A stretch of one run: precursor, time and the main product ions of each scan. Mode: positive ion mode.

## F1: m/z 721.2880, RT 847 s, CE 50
482.6278=1.000

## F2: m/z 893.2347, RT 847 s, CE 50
1147.2905=1.000,
1311.6913=0.884

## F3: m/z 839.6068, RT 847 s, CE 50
110.0714=1.000,
351.7051=0.833,
129.0587=0.660,
488.9982=0.652,
126.0861=0.644

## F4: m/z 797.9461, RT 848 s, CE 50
429.9806=1.000

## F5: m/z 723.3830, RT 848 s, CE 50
110.0714=1.000,
81.9832=0.429,
86.0961=0.390,
359.9372=0.382

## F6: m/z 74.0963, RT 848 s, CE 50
74.0964=1.000,
46.0651=0.106

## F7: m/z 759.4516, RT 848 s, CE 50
402.4153=1.000,
471.4560=0.964,
544.7039=0.944

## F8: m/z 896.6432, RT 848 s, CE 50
466.9016=1.000,
470.0968=0.998,
835.6671=0.979,
613.8862=0.968,
758.2090=0.897,
432.9353=0.891,
611.2567=0.862,
737.8873=0.845,
476.3808=0.841,
560.4842=0.834,
532.9413=0.825,
885.9446=0.823,
621.8174=0.821,
855.7252=0.779,
646.6229=0.764,
576.9089=0.755,
414.8732=0.707

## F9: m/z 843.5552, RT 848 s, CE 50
5928.1729=1.000,
1169.6067=0.852,
853.6329=0.740,
964.6136=0.721,
1441.9968=0.698

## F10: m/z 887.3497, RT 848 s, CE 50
268.1950=1.000,
228.4287=0.996,
504.3702=0.964,
167.3775=0.923,
137.7418=0.870

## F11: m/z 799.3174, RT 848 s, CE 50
4175.1729=1.000,
1694.5610=0.865,
935.1990=0.802

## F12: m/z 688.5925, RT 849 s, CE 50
110.0711=1.000,
84.0807=0.587,
302.0318=0.501,
78.9510=0.490,
426.7013=0.469,
400.4718=0.465,
601.9777=0.464,
198.2556=0.462,
85.0011=0.461,
115.1169=0.459,
268.0840=0.421

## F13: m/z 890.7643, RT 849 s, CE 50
654.3613=1.000,
767.4471=0.937,
655.3524=0.514,
768.4468=0.514,
749.4473=0.422,
546.2579=0.405,
866.5129=0.392,
865.4641=0.357,
726.3881=0.352,
553.3106=0.337,
772.4219=0.317,
445.2091=0.309,
818.4560=0.304,
476.2683=0.301,
524.2513=0.295,
425.2130=0.294,
792.4338=0.283,
778.4332=0.280,
592.3178=0.271,
458.2439=0.262,
583.2976=0.256,
407.2079=0.236

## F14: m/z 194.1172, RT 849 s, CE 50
135.0436=1.000,
194.1173=0.638,
58.0652=0.276,
107.0491=0.215,
156.9229=0.092

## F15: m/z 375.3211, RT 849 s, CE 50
77.2974=1.000,
171.2510=0.929,
82.0649=0.896

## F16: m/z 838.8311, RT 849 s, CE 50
120.0816=1.000,
178.1295=0.840,
456.1866=0.795,
192.9121=0.787,
192.8900=0.785

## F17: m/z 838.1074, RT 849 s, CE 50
142.2717=1.000,
305.3224=0.918,
327.1222=0.893,
105.6387=0.864,
121.5878=0.808,
259.0605=0.792

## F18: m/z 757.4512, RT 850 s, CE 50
654.3489=1.000,
434.5956=0.788,
513.5627=0.728

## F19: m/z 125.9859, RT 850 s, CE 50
108.0443=1.000,
84.9596=0.563,
94.9010=0.412

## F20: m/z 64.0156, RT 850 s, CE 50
50.4638=1.000,
50.0825=0.852

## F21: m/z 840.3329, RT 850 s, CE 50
110.0711=1.000,
129.1026=0.324,
120.0807=0.236,
389.1658=0.127

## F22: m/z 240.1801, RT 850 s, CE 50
154.4815=1.000,
73.7887=0.913,
113.6018=0.824,
78.5584=0.785

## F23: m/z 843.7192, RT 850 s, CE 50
431.0480=1.000

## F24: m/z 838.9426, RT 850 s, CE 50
110.0713=1.000,
129.1018=0.695,
695.8773=0.625,
306.1129=0.469,
416.4384=0.448

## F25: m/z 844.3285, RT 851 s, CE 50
491.5515=1.000

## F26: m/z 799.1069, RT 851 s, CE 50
3669.0349=1.000,
827.0474=0.892

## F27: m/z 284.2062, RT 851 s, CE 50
65.8128=1.000,
94.6222=0.975,
262.0615=0.961,
76.4227=0.955,
60.6116=0.946,
73.5170=0.940,
101.2273=0.849

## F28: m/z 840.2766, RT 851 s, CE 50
110.0712=1.000,
120.0807=0.329,
129.1028=0.249,
641.7678=0.138

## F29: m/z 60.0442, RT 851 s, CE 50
60.0443=1.000,
43.0178=0.354,
42.0338=0.024

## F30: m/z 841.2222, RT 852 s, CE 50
767.4441=1.000,
654.3582=0.999,
553.3102=0.628,
820.4825=0.447,
841.2209=0.443,
693.3863=0.393,
664.3587=0.347,
749.4369=0.345,
637.3281=0.303,
655.3589=0.295,
621.3479=0.292,
412.2242=0.291,
524.2512=0.271,
773.4254=0.264,
772.9396=0.261,
467.1867=0.250,
726.3711=0.237,
532.1891=0.223,
417.2036=0.191

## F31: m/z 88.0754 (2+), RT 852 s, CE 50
88.0757=1.000,
70.0650=0.598,
43.0179=0.169,
117.8447=0.093,
64.4903=0.090

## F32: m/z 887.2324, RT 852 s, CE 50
110.0713=1.000,
336.6504=0.485,
114.5781=0.485,
107.5708=0.473,
249.1298=0.419

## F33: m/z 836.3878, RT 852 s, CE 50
545.9968=1.000,
155.3918=0.908,
627.4511=0.898,
163.4854=0.865,
171.5879=0.853,
91.2480=0.817

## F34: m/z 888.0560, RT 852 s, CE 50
110.0714=1.000,
435.2693=0.572,
129.1031=0.497,
396.0929=0.447

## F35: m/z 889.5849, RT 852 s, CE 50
110.0711=1.000,
129.1026=0.336,
120.0808=0.244,
793.4485=0.130

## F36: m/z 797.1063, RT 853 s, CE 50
767.4435=1.000,
791.4045=0.712,
654.3523=0.691,
467.1900=0.608,
459.2734=0.542,
586.3405=0.529,
500.2229=0.509

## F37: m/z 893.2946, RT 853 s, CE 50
851.9705=1.000,
757.8621=0.907,
421.1623=0.799

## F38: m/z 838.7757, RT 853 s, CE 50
110.0714=1.000,
308.9444=0.898,
298.9741=0.868,
268.8341=0.800,
174.1810=0.786,
539.4799=0.777

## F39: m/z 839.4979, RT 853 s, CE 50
110.0711=1.000,
145.0075=0.502,
120.0810=0.468,
225.1155=0.460,
173.1278=0.404

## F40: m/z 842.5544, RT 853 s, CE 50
1157.0547=1.000,
1664.9421=0.962,
2747.9031=0.853,
1365.5668=0.790

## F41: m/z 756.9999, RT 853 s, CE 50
572.7043=1.000

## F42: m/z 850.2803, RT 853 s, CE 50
845.9244=1.000,
598.8980=0.896,
502.6277=0.776,
728.5262=0.763,
486.2675=0.722,
426.5834=0.707,
418.0250=0.690,
765.7091=0.656,
799.2482=0.647,
485.2038=0.619,
653.7032=0.607,
714.9453=0.587,
568.1588=0.579,
573.2137=0.567,
401.8399=0.536,
409.6077=0.532

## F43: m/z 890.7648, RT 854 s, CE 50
767.4443=1.000,
654.3621=0.721,
553.3108=0.484,
768.4368=0.479,
772.9267=0.382,
772.4202=0.376,
655.3546=0.306,
866.5115=0.297,
467.1853=0.280,
412.2216=0.275,
773.4327=0.270,
749.4349=0.269,
637.3423=0.267,
648.3653=0.242,
813.4273=0.236,
538.2225=0.226,
831.1318=0.210,
822.4324=0.200,
476.2602=0.199,
760.4135=0.199,
728.9120=0.196,
445.2099=0.181

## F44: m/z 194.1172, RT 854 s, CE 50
135.0442=1.000,
194.1174=0.578,
107.0493=0.280,
58.0650=0.217,
47.0424=0.094

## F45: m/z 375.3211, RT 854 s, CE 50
183.0656=1.000,
339.1470=0.938,
56.0472=0.923,
71.9441=0.915,
61.8999=0.859

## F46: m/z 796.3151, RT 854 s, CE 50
507.5540=1.000

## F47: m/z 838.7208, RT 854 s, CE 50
110.0713=1.000,
274.8594=0.741,
498.1184=0.569,
583.6866=0.561

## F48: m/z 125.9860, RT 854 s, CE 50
108.0445=1.000,
84.9597=0.743,
80.6131=0.358,
50.3006=0.343,
46.7351=0.333,
51.7915=0.316

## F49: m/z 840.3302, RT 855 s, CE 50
472.5903=1.000

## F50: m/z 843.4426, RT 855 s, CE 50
642.2916=1.000,
587.0145=0.985,
807.5129=0.930,
775.4765=0.918,
497.7549=0.911,
599.8628=0.905,
626.7620=0.902,
702.2233=0.863,
742.1855=0.849,
655.8757=0.824,
775.9073=0.819,
480.5345=0.805,
676.3857=0.780,
413.0722=0.772,
529.6611=0.763

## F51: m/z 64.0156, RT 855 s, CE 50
48.7510=1.000,
52.0418=0.827,
42.3533=0.820,
41.2055=0.812,
44.4162=0.789,
54.6816=0.764,
51.9104=0.760,
52.6602=0.738,
58.9592=0.738,
49.5013=0.717,
43.0246=0.715,
59.3608=0.715,
42.1330=0.711,
58.8541=0.702,
59.8975=0.700,
48.6794=0.699,
45.5692=0.685,
47.1914=0.676,
59.5094=0.674,
45.9940=0.641,
58.6196=0.621,
44.1118=0.619

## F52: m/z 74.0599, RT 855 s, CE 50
46.0651=1.000,
74.0603=0.088

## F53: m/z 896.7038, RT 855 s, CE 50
403.6825=1.000,
611.8134=0.897

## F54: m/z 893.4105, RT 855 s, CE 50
654.3617=1.000,
552.9653=0.938,
549.9618=0.900,
684.2170=0.843

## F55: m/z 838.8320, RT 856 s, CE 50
110.0711=1.000,
228.4239=0.763,
122.5367=0.607,
270.5174=0.580,
130.7681=0.549,
126.2749=0.519,
156.6336=0.517

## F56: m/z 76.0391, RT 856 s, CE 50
76.0393=1.000,
55.1187=0.690,
74.0579=0.689,
53.7745=0.603,
64.0993=0.580,
44.9098=0.573,
64.5904=0.554,
60.2597=0.552,
63.5259=0.510

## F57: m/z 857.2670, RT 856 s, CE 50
980.4089=1.000,
1124.5316=0.979

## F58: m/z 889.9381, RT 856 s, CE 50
767.4445=1.000,
813.4089=0.994

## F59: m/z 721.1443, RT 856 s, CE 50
643.4127=1.000

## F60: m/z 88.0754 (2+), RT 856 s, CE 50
88.0758=1.000,
70.0652=0.498,
43.0178=0.183,
43.0540=0.102,
61.9073=0.094,
100.9441=0.091,
48.7677=0.087,
67.4053=0.075

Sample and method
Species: Homo sapiens (uninfected)
Instrument: Thermo Orbitrap Exploris 240
Health: uninfected
Material: red blood cells
Dose: 41 µM
Time: 8 h
Sample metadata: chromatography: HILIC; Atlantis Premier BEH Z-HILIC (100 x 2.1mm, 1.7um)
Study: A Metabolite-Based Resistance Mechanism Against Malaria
